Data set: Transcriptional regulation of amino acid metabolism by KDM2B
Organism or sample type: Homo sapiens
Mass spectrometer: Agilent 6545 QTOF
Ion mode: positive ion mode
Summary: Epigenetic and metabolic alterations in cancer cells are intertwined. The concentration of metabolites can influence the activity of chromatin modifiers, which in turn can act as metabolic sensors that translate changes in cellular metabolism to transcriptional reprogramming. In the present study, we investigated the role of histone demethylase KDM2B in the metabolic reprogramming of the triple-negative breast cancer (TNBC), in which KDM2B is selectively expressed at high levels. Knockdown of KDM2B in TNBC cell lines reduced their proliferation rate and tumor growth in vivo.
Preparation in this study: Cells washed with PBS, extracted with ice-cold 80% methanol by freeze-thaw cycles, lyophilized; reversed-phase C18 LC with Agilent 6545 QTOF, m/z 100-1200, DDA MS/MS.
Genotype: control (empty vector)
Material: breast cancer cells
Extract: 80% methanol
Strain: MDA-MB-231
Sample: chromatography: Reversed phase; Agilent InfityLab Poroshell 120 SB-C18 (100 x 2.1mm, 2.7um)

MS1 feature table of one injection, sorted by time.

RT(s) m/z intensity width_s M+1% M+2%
127 153.0403 9.4e5 4 - -
127 429.1175 4.3e5 3 39 -
127 205.1179 3.7e5 3 - -
127 237.0896 3.1e5 5 - -
127 303.1841 4.6e5 8 - -
127 533.1214 3.9e5 3 - -
127 264.0707 2.4e5 4 - -
127 301.0513 2.4e5 4 - -
127 106.0500 1.8e5 10 - -
128 267.1447 1.4e6 5 - -
128 277.0848 6.1e5 4 - -
128 295.0949 4.9e5 4 - -
128 194.1169 3.8e5 37 22 -
128 660.1729 3.7e5 6 - -
128 139.0863 2.5e5 92 - -
128 342.0723 2.3e5 5 - -
128 934.2286 1.8e5 3 38 -
128 258.0603 1.8e5 7 - -
129 304.0658 9.4e5 7 - -
129 339.1025 3.4e5 6 - -
129 286.0550 2.0e5 6 - -
129 426.1500 1.9e5 3 - -
129 641.1599 1.7e5 3 - -
129 162.0759 9.9e5 6 - -
129 360.0322 3.5e5 6 - -
129 367.1341 2.1e5 6 - -
129 420.9933 1.8e5 7 - -
130 121.0648 1.1e6 6 - -
130 437.1321 1.0e6 6 15 -
130 665.1276 9.0e5 5 27 9
130 343.1494 4.0e5 4 - -
130 824.2186 2.7e5 4 56 -
130 276.0706 2.6e5 6 - -
130 361.1390 2.4e5 5 - -
130 115.0390 2.1e5 16 - -
130 207.1331 1.9e5 6 - -
130 394.1273 1.8e5 3 - -
130 462.0708 1.7e5 4 - -
131 185.1641 6.9e5 6 - -
131 385.1360 5.1e5 4 21 -
131 227.1384 4.2e5 6 - -
131 107.0492 4.0e5 6 - -
131 689.0766 3.8e5 4 26 -
131 109.0649 3.1e5 6 - -
131 313.0232 2.6e5 7 - -
132 102.1279 1.4e6 14 - -
132 248.0312 6.1e5 6 - -
132 266.0334 4.0e5 6 - -
132 282.0051 3.6e5 6 15 49
132 226.0442 3.4e5 7 - -
132 401.1552 9.7e5 4 19 -
132 477.1460 2.1e5 4 - -
132 280.0570 1.8e5 6 - -
132 302.1340 1.7e5 3 - -
132 129.0544 1.6e5 5 - -
133 262.0374 4.9e5 6 16 -
133 189.1229 3.9e5 6 - -
133 288.1948 3.7e5 46 - -
133 242.0629 3.1e5 5 - -
133 89.0794 2.4e5 52 - -
133 326.1227 2.4e5 8 - -
134 486.1704 1.2e6 4 19 5
134 221.0914 2.8e5 4 - -
134 133.0791 1.1e6 34 - -
134 586.1547 3.9e5 10 - -
134 253.0846 2.9e5 4 - -
134 265.1387 2.8e5 4 - -
135 327.0785 9.9e5 6 12 -
135 260.1595 4.1e5 4 - -
135 208.0633 3.8e5 6 - -
135 192.0682 1.9e5 3 - -
136 247.1279 8.7e5 4 - -
136 350.1545 3.8e5 5 13 -
136 246.1441 2.7e5 5 - -
136 173.0285 2.1e5 15 - -
137 523.9966 4.5e5 98 - -
137 405.1433 4.4e5 5 17 -
137 199.1800 3.4e5 63 - -
137 241.1540 2.6e5 36 - -
137 162.9684 2.1e5 56 - -
138 193.9866 1.9e5 14 - -
138 175.9849 1.7e5 31 - -
139 360.0828 5.2e5 6 12 -
139 366.1322 4.4e5 4 - -
139 352.1159 4.3e5 7 14 5
139 233.1487 3.1e5 4 - -
139 173.9844 2.0e5 26 - -
140 104.1071 5.4e5 32 - -
141 177.1230 9.9e5 4 - -
141 114.0550 7.9e5 6 - -
141 775.2103 5.1e5 6 33 15
141 259.0916 2.9e5 5 - -
141 106.0863 2.0e5 15 - -
142 407.1097 7.6e5 5 16 -
142 219.1333 3.8e5 5 - -
142 437.1322 2.4e5 8 - -
143 383.1120 9.4e5 5 15 -
143 192.0596 3.0e5 3 - -
143 515.1099 2.4e5 5 - -
143 260.1599 8.4e5 5 18 -
143 102.0550 8.3e5 3 - -
143 233.1128 3.8e5 5 - -
143 238.0735 2.0e5 5 - -
143 363.1201 1.7e5 5 - -
144 232.0262 3.5e5 8 - -
144 184.0727 3.1e5 19 - -
144 578.4398 1.6e5 6 - -
144 423.1049 1.6e5 3 - -
145 115.0754 6.6e5 6 - -
145 285.1778 6.1e5 4 18 -
145 216.0535 2.4e5 7 - -
145 550.4100 2.2e5 5 - -
145 432.2374 2.2e5 3 - -
145 447.2020 2.2e5 4 - -
145 578.2962 1.9e5 4 - -
146 247.1281 1.1e6 5 16 -
146 176.0653 4.3e5 5 - -
146 454.1576 3.4e5 3 - -
146 237.0861 2.5e5 3 - -
146 639.0973 2.4e5 6 - -
146 277.0238 1.7e5 5 - -
147 177.1596 2.2e5 6 - -
148 311.1227 8.0e5 5 18 -
148 323.0902 6.5e5 6 10 -
148 394.0907 2.0e5 6 - -
149 237.0904 2.6e5 3 - -
150 136.9527 2.4e5 46 - -
150 106.0499 1.7e5 8 - -
150 120.9808 4.3e5 95 - -
150 114.0662 3.8e5 54 - -
150 90.9480 2.2e5 27 - -
151 180.1013 5.9e5 6 13 -
151 102.9705 5.3e5 111 - -
151 156.0650 3.8e5 6 - -
151 254.1016 3.7e5 6 - -
151 238.1066 2.2e5 6 - -
151 294.0570 2.1e5 6 - -
152 143.0811 1.5e6 12 - -
152 125.0709 6.8e5 13 - -
153 157.0968 7.0e5 13 - -
153 177.0421 3.6e5 10 - -
153 191.1457 2.3e5 41 - -
153 210.1958 2.2e5 8 - -
153 278.1239 1.9e5 5 - -
153 305.1701 1.6e5 5 - -
153 176.0371 1.4e6 6 - -
153 351.1751 8.6e5 4 16 -
153 242.0627 3.9e5 6 - -
153 255.0968 1.9e5 4 - -
154 233.1491 1.7e6 5 10 -
154 202.0706 6.8e5 8 - -
154 347.1482 2.0e5 5 - -
155 291.1180 3.3e5 5 - -
155 362.1131 3.2e5 5 - -
155 578.4400 2.3e5 5 - -
155 447.2015 1.9e5 5 - -
155 448.2084 1.9e5 5 - -
155 281.0790 1.8e5 5 - -
155 363.1198 1.7e5 6 - -
155 333.1645 8.1e5 5 15 -
155 285.1774 5.1e5 5 17 -
155 232.0263 4.2e5 8 - -
155 253.1175 3.7e5 4 - -
155 639.0976 3.4e5 5 - -
155 323.1800 3.1e5 3 - -
155 432.2374 2.3e5 5 - -
155 235.1685 2.1e5 76 - -
155 224.0522 1.7e5 4 - -
156 192.0862 7.6e5 6 - -
156 435.2084 3.2e5 5 19 -
156 455.0885 2.0e5 5 - -
156 180.0862 2.0e5 19 - -
156 277.0238 1.8e5 8 - -
156 487.1151 1.6e5 6 - -
157 216.0536 2.4e5 8 - -
157 267.1003 2.1e5 5 - -
158 215.1384 1.7e5 5 - -
159 149.9607 6.0e5 63 - -
159 167.9713 3.3e5 57 - -
159 292.1018 2.2e5 6 - -
159 508.1701 2.0e5 5 27 -
159 371.6037 1.7e5 5 - -
159 177.9554 3.0e5 69 - -
159 193.9868 1.9e5 36 - -
160 239.1018 1.7e5 4 - -
161 254.1015 9.7e5 6 15 -
162 150.9686 9.0e5 113 - -
162 113.0345 2.0e5 4 - -
162 159.9688 1.8e5 99 - -
162 339.0577 1.7e5 4 - -
162 366.1322 1.6e5 5 13 -
164 104.9635 4.9e5 188 - -
164 364.1166 2.1e5 6 16 -
164 191.9716 2.0e5 85 - -
165 402.0935 1.3e6 6 13 4
165 319.1131 6.7e5 6 - -
165 204.1225 6.1e5 6 10 -
166 276.1434 6.6e5 18 - -
166 759.2169 2.2e5 4 33 15
167 343.0934 3.9e5 6 26 -
